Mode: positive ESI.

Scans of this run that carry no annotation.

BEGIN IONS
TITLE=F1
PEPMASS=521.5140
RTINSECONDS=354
507.4939 73
498.4886 41
487.3000 46
463.3676 36
453.5074 42
451.9660 46
451.4877 100
447.4965 41
432.2536 39
432.0261 51
431.0215 42
427.3356 38
396.4621 41
395.9986 38
395.4444 39
387.3807 39
378.0175 41
366.8871 39
322.8870 37
219.1494 48
191.7676 36
144.0751 37
END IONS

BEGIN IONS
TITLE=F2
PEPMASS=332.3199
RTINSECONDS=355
312.9232 62
312.8916 54
310.9092 49
299.9137 57
297.9028 56
292.9020 54
290.0682 56
284.2920 50
272.8912 100
269.9174 51
267.9397 56
263.8895 50
260.9098 57
253.2050 56
245.8707 51
243.8620 60
134.9434 53
124.0351 57
122.0848 85
119.0914 49
118.0874 54
97.9905 48
END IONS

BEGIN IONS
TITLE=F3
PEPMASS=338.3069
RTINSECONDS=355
323.1481 65
322.1543 49
305.1599 75
303.8923 54
290.9016 56
281.9033 61
281.1689 50
278.9068 87
278.2299 53
266.0243 59
249.1457 55
246.1236 48
242.9306 59
229.1110 52
211.1020 100
207.9505 59
162.1349 49
152.9533 53
141.0549 48
137.0578 55
124.0151 57
121.1003 65
END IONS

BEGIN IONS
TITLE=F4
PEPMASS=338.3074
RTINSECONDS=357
321.1370 22
313.9168 28
296.9287 31
288.0718 23
279.9188 24
265.1379 39
259.8830 31
258.9150 27
258.8841 37
257.9169 26
256.8983 22
247.1267 41
242.9182 23
229.1145 100
229.0790 24
221.9365 24
218.9129 23
212.1095 26
211.1019 46
206.9386 22
195.1279 30
132.9286 22
END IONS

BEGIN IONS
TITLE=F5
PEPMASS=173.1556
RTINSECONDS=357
158.0932 16
156.9631 100
152.9520 61
143.9437 41
140.9485 8
138.9755 38
138.9497 56
135.9770 12
134.9432 35
133.9771 45
133.0410 37
131.9277 22
126.9512 32
124.9722 30
122.0856 28
116.9326 21
106.9925 35
97.9530 32
END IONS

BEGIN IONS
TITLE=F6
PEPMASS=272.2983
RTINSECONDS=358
272.2986 100
268.8428 24
256.2990 26
254.2878 37
247.1214 23
232.9296 25
230.9262 23
228.9345 23
211.1052 35
207.9505 23
207.9132 23
200.9561 23
194.9100 30
181.0627 24
172.0381 24
170.9617 27
158.9326 25
156.0380 24
153.1133 26
146.9221 28
139.9391 26
100.9919 23
END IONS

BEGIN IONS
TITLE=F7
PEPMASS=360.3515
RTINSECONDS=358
360.3506 65
342.3359 12
312.0824 8
300.9056 8
299.9140 9
299.3164 41
298.3149 100
291.9048 12
288.9000 7
287.0392 8
284.8752 9
270.8698 7
269.9240 8
254.8672 9
254.2904 20
244.8825 7
234.9600 7
227.0083 8
219.0934 7
150.1101 9
132.1012 8
102.0920 34
END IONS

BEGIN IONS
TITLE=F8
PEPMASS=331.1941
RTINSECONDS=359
314.3059 32
309.9134 44
298.8834 42
285.2995 43
284.2968 100
271.9911 40
271.8861 41
271.1352 31
266.2938 32
263.8831 31
260.9203 33
254.8831 31
230.0379 43
229.1258 54
225.1270 71
215.1062 45
213.8900 34
212.9277 41
196.0916 32
183.0444 33
147.0766 33
131.0856 34
END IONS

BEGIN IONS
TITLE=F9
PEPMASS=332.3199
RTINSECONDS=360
332.3221 8
314.3052 4
296.3115 3
291.8980 3
290.8987 4
286.3056 6
285.3004 21
285.2515 2
285.1888 3
284.2984 100
271.2880 2
270.2805 4
250.1268 3
246.8891 3
236.0411 2
232.9296 4
225.1297 2
214.9216 4
197.1000 3
159.0806 2
122.0828 6
118.0881 15
END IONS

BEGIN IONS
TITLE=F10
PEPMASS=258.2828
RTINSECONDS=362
256.3021 20
254.9604 52
252.9588 21
248.9447 21
246.9235 21
236.9486 77
234.9415 55
232.9600 22
232.9144 20
218.9372 60
216.9325 33
212.9160 21
201.9347 17
200.9271 100
198.9225 56
196.1133 20
194.9139 22
164.9689 21
153.0222 17
139.0435 21
109.1047 20
88.9536 25
END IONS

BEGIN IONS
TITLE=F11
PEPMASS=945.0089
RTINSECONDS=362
945.0012 100
927.4784 27
858.6964 27
839.6514 34
832.9752 24
817.6015 24
815.2018 30
808.6351 24
789.6757 38
781.6484 37
755.7707 31
636.5109 33
633.4869 32
611.3336 23
541.2314 27
495.3458 42
452.2242 36
394.1276 48
348.2046 30
305.1912 33
275.9341 27
136.0072 43
END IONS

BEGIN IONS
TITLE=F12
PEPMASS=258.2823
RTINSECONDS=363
254.9641 28
252.9576 57
240.2795 28
236.9489 100
235.9341 30
234.9432 36
223.9512 25
218.9385 72
216.9348 53
201.9335 24
200.9275 70
200.0036 26
190.9196 29
187.9068 27
171.0528 33
160.9966 27
159.9327 25
136.0814 25
135.0850 26
133.1030 26
128.0613 30
108.0884 25
END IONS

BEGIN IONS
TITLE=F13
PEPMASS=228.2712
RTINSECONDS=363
205.9264 63
201.9419 75
191.9467 63
185.8988 61
183.9502 86
182.9475 59
179.0065 72
174.9452 80
173.9227 79
166.9290 90
156.9716 72
146.9173 100
137.0816 72
137.0280 65
136.9371 77
133.0227 73
132.9309 85
127.8857 72
110.9752 77
110.1069 79
105.0703 96
96.9942 59
END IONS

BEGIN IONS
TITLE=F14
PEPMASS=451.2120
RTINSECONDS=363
451.2141 100
449.2834 37
392.8367 24
376.2264 28
365.7140 22
363.2823 26
361.1309 30
356.8360 26
352.3895 22
350.8846 23
346.8170 27
340.2035 24
339.3597 24
324.8532 24
317.3961 22
314.8449 26
309.3216 28
303.1746 40
295.1611 29
284.8785 21
259.1873 21
199.1152 24
END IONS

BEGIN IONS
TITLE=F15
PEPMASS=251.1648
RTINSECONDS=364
236.8888 65
234.9460 47
213.9482 45
212.9190 49
200.9476 66
198.9187 44
195.9155 59
194.9087 100
191.9467 44
190.9114 56
187.9122 50
185.9042 48
184.9530 57
182.9421 56
174.9557 44
173.9227 44
169.9120 65
165.0549 68
158.9276 44
152.0415 66
116.9333 56
109.0631 58
END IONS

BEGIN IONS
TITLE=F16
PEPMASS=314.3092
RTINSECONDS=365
314.3061 17
298.3140 7
297.3010 45
296.2981 100
288.9372 4
266.2852 5
248.1635 4
236.8980 5
214.9169 4
206.9014 5
204.9138 4
200.1162 5
187.1132 4
186.9232 5
181.9394 4
174.9002 4
173.9332 5
160.9865 5
146.9390 4
128.0523 5
100.0767 42
86.0606 4
END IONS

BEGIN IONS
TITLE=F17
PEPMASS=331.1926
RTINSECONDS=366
327.1422 29
299.9034 42
298.8860 29
290.8984 43
285.2582 30
284.2950 62
279.8922 31
268.3210 40
260.9165 44
254.2766 36
252.9201 42
241.9049 29
218.0518 34
213.1659 28
188.1169 36
183.0686 30
166.0969 32
158.9250 31
117.0731 33
116.0708 100
102.0572 29
98.0612 31
END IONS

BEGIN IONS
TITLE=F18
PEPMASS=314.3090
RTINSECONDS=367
300.9194 10
297.2970 25
296.2972 100
278.9094 9
274.9070 9
263.8798 10
258.9118 10
252.8980 11
247.8657 11
211.0992 10
203.9151 10
177.0283 11
140.9225 9
139.0764 12
136.9255 9
130.9353 11
118.0872 10
111.0801 9
106.0860 17
101.0799 16
100.0791 26
97.9905 11
END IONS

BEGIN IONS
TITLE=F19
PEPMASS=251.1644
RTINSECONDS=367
232.9266 52
216.9424 47
210.8997 48
208.9562 43
206.9100 55
203.9492 49
198.9215 59
194.0868 45
192.9324 45
192.1370 42
190.9362 49
182.9340 52
166.9675 45
164.9294 45
160.9082 48
155.9211 47
154.9460 100
151.0835 49
140.9225 47
121.0302 47
121.0083 44
118.9224 45
END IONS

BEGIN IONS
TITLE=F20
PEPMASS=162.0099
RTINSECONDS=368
148.9701 35
148.1163 40
147.0900 45
146.9728 43
146.0847 42
142.9831 33
136.9441 47
135.1038 100
134.9454 60
134.1014 39
133.9816 33
133.0870 41
127.9442 42
120.0709 38
119.0612 40
115.9708 36
106.9632 47
105.0723 39
101.9501 77
100.9299 37
97.9885 22
97.9609 55
END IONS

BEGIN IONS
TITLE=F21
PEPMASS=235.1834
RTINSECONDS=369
217.1271 31
216.9288 36
211.9617 30
200.9532 37
197.0872 41
186.9368 33
178.9298 37
177.9005 34
164.9268 34
162.9062 29
158.9221 34
152.9557 34
150.0627 30
146.9173 32
141.0218 34
136.9312 100
135.9607 36
127.0252 31
119.0873 43
118.9223 33
105.0662 36
56.0225 28
END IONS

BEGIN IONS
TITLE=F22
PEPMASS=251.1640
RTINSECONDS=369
247.9942 52
238.9579 56
234.9447 51
220.9739 59
220.0401 67
219.9249 52
216.9311 100
212.9245 62
201.9475 46
200.9476 57
198.9256 46
194.9167 52
178.9533 46
174.9005 54
164.9268 63
162.9367 50
154.9436 46
116.9382 61
109.0631 46
100.9399 52
98.0043 58
94.0725 55
END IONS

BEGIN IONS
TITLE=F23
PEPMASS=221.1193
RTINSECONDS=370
209.0108 45
198.9141 46
189.0434 39
187.0048 43
180.0064 49
170.9655 44
160.9108 43
158.9712 74
152.9584 40
150.9603 54
144.9278 40
140.9592 45
137.0606 88
136.9325 48
135.0410 45
134.9436 75
122.9480 47
122.0746 45
120.9536 74
117.0739 50
116.9334 100
106.0784 40
END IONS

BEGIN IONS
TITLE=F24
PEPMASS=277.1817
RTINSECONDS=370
227.0563 51
223.9333 55
219.1789 50
218.9432 66
216.9307 59
212.9538 50
212.9236 57
201.9306 65
200.9238 62
198.9299 55
197.9095 60
192.9019 55
179.1077 57
175.1154 50
165.0572 51
164.9268 75
152.9526 96
137.0601 100
135.9468 58
134.9445 98
110.9752 50
109.1047 62
END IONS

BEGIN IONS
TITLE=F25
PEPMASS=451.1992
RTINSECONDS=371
449.2707 42
444.1810 47
423.1832 68
405.1661 100
402.0532 44
388.8945 63
387.1561 71
382.2314 42
380.8630 44
375.3485 55
371.9017 42
370.8801 70
368.8807 42
351.1374 73
340.8499 45
338.1875 69
334.8689 54
333.9081 44
295.9070 42
294.3479 42
286.8841 43
276.9930 52
END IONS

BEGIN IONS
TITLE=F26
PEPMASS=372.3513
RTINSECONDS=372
368.8033 22
354.8928 30
349.9001 18
338.8393 20
336.8786 19
331.9001 21
330.9074 17
329.8936 25
309.9204 17
309.1746 16
306.8624 21
299.9056 18
270.2792 64
267.1617 16
267.0316 17
250.2181 26
248.8694 17
244.2698 22
213.1659 17
130.0940 20
129.0908 100
107.0872 19
END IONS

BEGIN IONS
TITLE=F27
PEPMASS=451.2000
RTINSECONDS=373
445.9864 24
432.1874 24
423.1848 39
414.8513 25
406.1754 44
405.1622 74
399.0659 26
395.1555 25
394.8470 25
387.1614 33
374.8320 31
370.1422 32
369.1476 46
337.3390 27
330.8241 26
327.8913 32
320.3636 30
313.2751 100
307.8114 26
266.9015 24
191.1452 28
107.9705 25
END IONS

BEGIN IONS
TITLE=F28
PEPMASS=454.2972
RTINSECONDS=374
435.8526 31
434.8975 26
411.1547 31
405.1646 44
394.4081 25
370.8815 28
370.4179 32
369.8857 23
359.8688 24
354.8800 29
352.1335 41
348.8585 23
344.9442 29
325.2120 33
322.8405 28
315.2829 24
314.2742 56
313.2771 100
313.0500 30
299.0512 27
276.2318 24
103.0765 26
END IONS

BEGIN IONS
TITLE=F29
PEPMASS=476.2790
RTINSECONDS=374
474.3129 41
433.2585 58
406.1740 44
405.1659 100
396.8426 39
390.8575 42
387.1574 44
386.8952 43
377.8550 44
351.1297 62
339.1288 42
329.9053 45
314.2821 47
303.9825 41
285.1473 52
276.9698 44
273.8488 46
267.1714 43
248.1572 67
204.9395 40
185.1019 47
165.0879 38
END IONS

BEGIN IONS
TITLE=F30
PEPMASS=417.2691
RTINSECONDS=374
417.2728 65
415.2081 46
409.9046 44
397.3066 50
367.0968 64
362.0429 47
350.8829 58
329.8981 49
329.2059 52
327.0018 48
323.3520 42
321.8971 62
315.8875 50
311.1935 49
307.9406 57
300.8676 50
294.9116 45
265.1584 53
252.8695 100
177.1289 50
125.0234 50
113.0880 51
END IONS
